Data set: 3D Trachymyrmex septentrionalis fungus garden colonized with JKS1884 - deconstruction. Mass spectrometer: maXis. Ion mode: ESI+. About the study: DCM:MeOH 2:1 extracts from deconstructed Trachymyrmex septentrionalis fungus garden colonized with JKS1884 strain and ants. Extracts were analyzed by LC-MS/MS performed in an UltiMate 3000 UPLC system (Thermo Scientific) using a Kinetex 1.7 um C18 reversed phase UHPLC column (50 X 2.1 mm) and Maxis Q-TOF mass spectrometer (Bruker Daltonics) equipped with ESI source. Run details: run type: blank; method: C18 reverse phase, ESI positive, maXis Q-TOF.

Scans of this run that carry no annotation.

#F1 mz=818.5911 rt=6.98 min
[682.6254,67];
[604.5404,79];
[495.3988,74];
[377.2715,61];
[283.1628,59];
[206.0247,58];
[185.0776,156];
[184.0736,999];
[143.0060,62];
[125.0058,102]

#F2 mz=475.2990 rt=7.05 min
[439.2702,34];
[419.2345,48];
[364.1776,253];
[363.1693,656];
[308.1122,95];
[307.1071,999];
[270.0546,35];
[252.0476,140];
[251.0475,825];
[239.1174,39]

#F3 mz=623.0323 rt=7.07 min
[623.0339,808];
[558.0164,336];
[541.0075,118];
[540.0068,999];
[477.9891,353];
[475.9935,220];
[455.9870,259];
[415.9731,140];
[413.9776,134];
[393.9701,197]

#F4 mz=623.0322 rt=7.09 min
[623.0338,889];
[558.0173,291];
[540.0067,999];
[477.9886,381];
[475.9929,211];
[455.9870,202];
[415.9735,144];
[413.9787,181];
[393.9723,246];
[331.9537,140]

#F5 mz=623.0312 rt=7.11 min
[623.0318,950];
[558.0162,375];
[540.0068,999];
[477.9879,365];
[475.9922,279];
[455.9855,209];
[415.9741,161];
[413.9766,184];
[393.9721,297];
[331.9538,127]

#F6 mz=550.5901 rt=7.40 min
[550.5948,999];
[351.2430,67];
[296.3221,137];
[284.3356,67];
[284.2838,62];
[275.1447,68];
[267.2746,72];
[229.1208,76];
[147.1173,73];
[125.1003,79]

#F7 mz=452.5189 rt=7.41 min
[452.5168,999];
[450.5034,64];
[435.0287,45];
[200.2378,118];
[184.0708,95];
[164.9243,44];
[153.0719,51];
[117.0666,59];
[97.1041,44];
[97.0684,64]

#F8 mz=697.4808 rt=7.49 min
[601.5286,124];
[600.5222,106];
[599.5020,290];
[337.2706,87];
[243.2103,124];
[233.2298,116];
[184.0760,999];
[175.0371,79];
[165.1372,91];
[95.0896,78]

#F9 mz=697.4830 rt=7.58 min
[600.5173,138];
[599.5103,188];
[577.5131,62];
[339.2893,67];
[337.2719,82];
[263.2344,72];
[184.0743,999];
[163.1463,71];
[161.1315,59];
[133.1051,62]

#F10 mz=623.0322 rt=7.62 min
[623.0328,842];
[558.0185,276];
[541.0110,122];
[540.0065,999];
[477.9890,375];
[475.9926,195];
[455.9893,140];
[415.9737,162];
[413.9753,144];
[393.9696,207]

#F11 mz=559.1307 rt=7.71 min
[559.1310,999];
[357.0694,44];
[301.0596,68];
[300.0656,29];
[287.0143,29];
[227.0419,52];
[226.0435,51];
[225.0612,53];
[224.0661,31];
[223.0652,41]

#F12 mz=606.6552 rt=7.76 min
[606.6556,999];
[467.3705,58];
[357.4020,60];
[340.3865,95];
[324.3409,59];
[323.3291,63];
[296.3311,57];
[289.1837,59];
[267.2595,79];
[207.1761,90]

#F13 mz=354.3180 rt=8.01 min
[313.3289,84];
[209.2089,97];
[208.2065,627];
[186.0787,48];
[185.0789,78];
[184.0735,999];
[184.0442,76];
[124.9974,153];
[109.1069,65];
[104.1074,97]

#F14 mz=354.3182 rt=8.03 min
[209.2082,135];
[208.2049,813];
[185.0770,56];
[184.0727,999];
[124.9994,204];
[119.0844,41];
[117.0692,99];
[111.0654,40];
[110.0984,38];
[101.0487,43]

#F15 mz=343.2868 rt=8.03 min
[341.3983,80];
[208.2051,647];
[206.1909,223];
[194.1893,69];
[186.0789,62];
[184.0737,999];
[184.0005,54];
[149.1190,69];
[145.1437,57];
[124.9999,118]

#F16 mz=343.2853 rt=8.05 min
[312.3234,62];
[218.9578,34];
[209.2092,101];
[208.2066,382];
[206.1919,64];
[185.0793,95];
[184.0720,999];
[148.9425,36];
[124.9982,97];
[111.0995,35]

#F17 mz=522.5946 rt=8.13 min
[522.5964,999];
[520.5778,83];
[506.5726,51];
[270.3215,69];
[268.3017,96];
[267.2635,39];
[240.2362,41];
[239.2330,43];
[184.0772,32];
[181.0018,33]

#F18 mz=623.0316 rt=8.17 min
[623.0316,999];
[620.7058,215];
[558.0156,307];
[540.0054,968];
[477.9896,372];
[475.9938,238];
[455.9864,214];
[415.9733,135];
[413.9763,153];
[393.9708,263]

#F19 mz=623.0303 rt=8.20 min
[623.0333,944];
[620.7085,213];
[558.0173,332];
[541.0053,128];
[540.0044,999];
[477.9881,394];
[475.9946,199];
[455.9864,136];
[415.9707,144];
[393.9688,223]

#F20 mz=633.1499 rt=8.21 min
[633.1496,999];
[361.0250,38];
[357.0672,98];
[356.0705,51];
[355.0705,58];
[301.0614,64];
[300.0627,35];
[299.0601,57];
[285.0128,44];
[223.0633,75]

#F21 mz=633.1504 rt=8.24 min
[633.1522,999];
[357.0675,114];
[355.0649,77];
[301.0537,80];
[300.0666,118];
[285.0101,107];
[227.0428,57];
[225.0502,101];
[223.0660,81];
[167.0561,58]

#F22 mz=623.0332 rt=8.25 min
[623.0303,889];
[620.7056,243];
[558.0163,258];
[540.0056,999];
[477.9882,368];
[475.9933,215];
[455.9858,162];
[413.9741,134];
[393.9697,200];
[331.9543,132]

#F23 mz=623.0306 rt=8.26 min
[623.0334,999];
[620.7061,280];
[558.0156,294];
[540.0059,989];
[477.9877,383];
[475.9919,226];
[455.9872,178];
[415.9717,131];
[413.9777,163];
[393.9706,232]

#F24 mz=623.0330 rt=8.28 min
[623.0321,999];
[620.7051,302];
[558.0174,367];
[540.0050,977];
[477.9891,386];
[475.9926,179];
[455.9897,182];
[415.9723,183];
[393.9707,224];
[331.9546,131]

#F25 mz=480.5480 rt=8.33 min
[480.5487,999];
[478.5176,21];
[340.3927,10];
[284.3300,18];
[270.2836,11];
[256.2959,39];
[228.2689,15];
[201.2467,12];
[198.2174,10];
[124.1233,10]

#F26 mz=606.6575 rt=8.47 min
[606.6512,999];
[604.6563,56];
[590.6432,59];
[352.4014,49];
[340.3899,79];
[324.3289,68];
[323.3326,42];
[296.3338,110];
[268.2650,46];
[267.2672,70]

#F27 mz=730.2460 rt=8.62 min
[590.5532,86];
[589.5634,187];
[576.5003,57];
[537.6057,60];
[359.0411,76];
[355.0727,200];
[306.2780,87];
[299.0630,116];
[184.0726,999];
[133.1059,85]

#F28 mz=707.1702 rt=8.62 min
[707.1691,999];
[361.0279,48];
[359.0284,49];
[357.0676,108];
[356.0678,69];
[355.0683,77];
[301.0589,48];
[299.0601,70];
[223.0642,69];
[184.0732,182]

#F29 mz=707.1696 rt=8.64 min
[707.1684,999];
[361.0244,54];
[357.0670,101];
[356.0670,72];
[355.0696,69];
[301.0585,52];
[300.0615,54];
[299.0609,63];
[223.0639,75];
[184.0735,135]

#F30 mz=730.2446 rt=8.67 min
[590.5585,132];
[589.5574,293];
[575.4993,78];
[472.3640,73];
[359.0422,59];
[309.3133,59];
[306.2811,76];
[223.0618,68];
[184.0731,999];
[111.1207,60]
